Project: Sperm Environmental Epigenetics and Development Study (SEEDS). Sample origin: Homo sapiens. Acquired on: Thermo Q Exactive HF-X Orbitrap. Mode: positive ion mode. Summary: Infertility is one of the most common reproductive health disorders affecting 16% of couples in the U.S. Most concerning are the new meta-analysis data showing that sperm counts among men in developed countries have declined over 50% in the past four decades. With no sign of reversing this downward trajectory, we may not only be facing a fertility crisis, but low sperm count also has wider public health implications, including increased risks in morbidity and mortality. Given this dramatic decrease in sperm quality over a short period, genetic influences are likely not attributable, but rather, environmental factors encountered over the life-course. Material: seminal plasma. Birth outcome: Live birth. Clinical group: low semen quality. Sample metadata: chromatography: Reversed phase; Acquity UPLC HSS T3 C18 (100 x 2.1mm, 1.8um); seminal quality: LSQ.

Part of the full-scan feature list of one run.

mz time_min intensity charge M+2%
117.9822 11.95 8.2e5 - -
271.1692 11.97 1.7e7 1 -
297.1849 11.97 1.3e7 1 -
347.2216 11.97 9.9e6 - -
287.2005 11.97 7.3e6 - -
536.3224 11.97 5.5e6 - -
421.1898 11.97 4.9e6 - -
243.1744 11.97 4.8e6 - -
269.1900 11.97 4.0e6 - -
389.1635 11.97 3.8e6 - -
377.1636 11.97 2.0e6 - -
225.1638 11.97 1.4e6 - -
201.1639 11.97 1.1e6 - -
361.2611 11.97 1.1e6 - -
159.0806 11.97 1.1e6 - -
112.5783 11.97 8.9e5 - -
355.1879 11.99 1.9e7 1 -
470.2880 11.99 1.4e7 1 -
391.1792 11.99 1.3e7 1 -
281.1900 11.99 1.2e7 1 -
472.3036 11.99 1.1e7 1 -
245.1900 11.99 1.0e7 1 -
271.2056 11.99 9.6e6 1 -
289.2161 11.99 9.2e6 1 -
257.1899 11.99 8.0e6 - -
370.2589 11.99 6.7e6 - -
201.1275 11.99 6.2e6 - -
227.1795 11.99 6.1e6 - -
255.1743 11.99 5.9e6 - -
397.1962 11.99 5.5e6 - -
247.2057 11.99 5.0e6 - -
420.1594 11.99 4.8e6 - -
388.1332 11.99 4.2e6 - -
229.1952 11.99 4.1e6 - -
145.1013 11.99 3.6e6 - -
727.4406 11.99 3.5e6 - -
409.1519 11.99 3.5e6 - -
93.8018 11.99 3.0e6 - -
253.1950 11.99 2.7e6 - -
349.2373 11.99 2.5e6 - -
105.0700 11.99 2.4e6 - -
437.1848 11.99 2.4e6 - -
157.1013 11.99 2.2e6 - -
391.1878 11.99 2.0e6 - -
351.2165 11.99 2.0e6 - -
143.0857 11.99 2.0e6 - -
215.1431 11.99 1.9e6 - -
93.8028 11.99 1.9e6 - -
189.0911 11.99 1.7e6 - -
155.0856 11.99 1.7e6 - -
391.1418 11.99 1.7e6 - -
173.0962 11.99 1.7e6 - -
185.0962 11.99 1.7e6 - -
128.0622 11.99 1.7e6 - -
141.0700 11.99 1.7e6 - -
171.1169 11.99 1.6e6 - -
169.1013 11.99 1.5e6 - -
112.0745 11.99 1.5e6 - -
145.0649 11.99 1.4e6 - -
411.1475 11.99 1.3e6 - -
215.1068 11.99 1.3e6 - -
199.1118 11.99 1.2e6 - -
112.0757 11.99 1.1e6 - -
441.1785 11.99 1.1e6 - -
161.1326 11.99 1.0e6 - -
133.0649 11.99 9.9e5 - -
198.1854 12.01 4.5e6 - -
379.2456 12.01 4.1e6 - -
363.2142 12.04 1.9e6 - -
385.2536 12.04 8.6e5 - -
263.2006 12.06 7.7e6 1 -
239.1795 12.06 2.9e6 - -
376.2481 12.06 1.7e6 - -
537.3259 12.06 1.6e6 - -
237.1638 12.06 1.3e6 - -
213.1639 12.06 9.8e5 - -
183.0806 12.09 7.8e6 - -
395.2405 12.09 2.1e6 - -
423.2378 12.11 6.0e6 1 -
403.2116 12.11 1.6e6 - -
443.2042 12.11 1.0e6 - -
273.2212 12.13 8.5e6 - -
277.2162 12.13 7.3e6 - -
422.1749 12.13 5.5e6 - -
283.2057 12.13 5.1e6 - -
399.2120 12.13 3.1e6 - -
390.2638 12.13 2.7e6 - -
411.1668 12.13 2.5e6 - -
341.2112 12.13 1.8e6 - -
388.2199 12.13 1.1e6 - -
353.1716 12.13 1.1e6 - -
406.2589 12.13 9.4e5 - -
506.2882 12.15 4.5e6 - -
401.2302 12.15 8.4e5 - -
399.1778 12.17 7.2e6 - -
377.1958 12.17 7.2e6 - -
402.2639 12.17 3.1e6 - -
848.4953 12.17 2.5e6 1 -
393.2248 12.17 2.2e6 - -
461.2145 12.17 9.5e5 - -
